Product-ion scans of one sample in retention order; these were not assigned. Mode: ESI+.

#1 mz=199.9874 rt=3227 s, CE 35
mz,Relative intensity
158.846,10000
182.035,410

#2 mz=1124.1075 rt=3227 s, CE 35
mz,Relative intensity
646.184,5605
666.273,4521
666.940,1993
778.332,2037
879.171,10000
891.508,4744
892.289,6489
979.070,3613
991.115,8335
1084.273,4534
1088.565,3174
1106.440,8135
1109.554,4907

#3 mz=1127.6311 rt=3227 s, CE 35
mz,Relative intensity
1081.126,2130
1089.587,2610
1090.830,10000
1109.060,7861
1118.691,8999

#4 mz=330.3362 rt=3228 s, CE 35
mz,Relative intensity
102.140,301
106.083,422
267.146,212
286.324,614
289.072,1421
312.381,10000
313.285,426

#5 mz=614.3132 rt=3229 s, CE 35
mz,Relative intensity
265.295,1615
287.025,1450
361.753,1143
369.379,1500
371.456,1874
404.161,1534
442.967,1155
453.820,1113
526.857,1016
555.472,3005
565.957,1069
567.677,1372
568.374,998
570.044,3792
570.914,2113
596.270,10000
597.215,3660
602.907,1691

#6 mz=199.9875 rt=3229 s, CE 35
mz,Relative intensity
158.856,10000

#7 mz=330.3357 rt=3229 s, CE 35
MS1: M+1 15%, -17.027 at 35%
mz,Relative intensity
102.137,403
106.097,399
286.315,591
289.216,633
312.374,10000
313.261,491

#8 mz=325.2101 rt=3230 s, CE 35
mz,Relative intensity
212.079,386
213.213,329
268.173,10000
269.179,9102
307.239,1170

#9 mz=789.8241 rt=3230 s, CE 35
mz,Relative intensity
224.800,2793
266.089,719
310.311,992
416.845,1066
518.372,992
567.382,1339
587.547,1165
610.612,646
644.875,1925
654.093,645
664.449,760
714.400,1467
726.421,2177
733.618,1113
746.397,1982
762.423,1401
771.329,3208
772.386,10000

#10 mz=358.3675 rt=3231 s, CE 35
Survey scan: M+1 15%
mz,Relative intensity
106.035,282
312.312,299
317.093,253
340.412,10000

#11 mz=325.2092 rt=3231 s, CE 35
mz,Relative intensity
212.164,250
213.169,257
268.221,9927
269.175,10000
307.265,1541

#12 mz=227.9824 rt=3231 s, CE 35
mz,Relative intensity
140.096,264
186.975,10000
200.119,276
210.091,1083

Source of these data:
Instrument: LTQ-FT (Thermo Fisher Scientific)
This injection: blank injection
Study: LC-MS analysis of parsley
Accession: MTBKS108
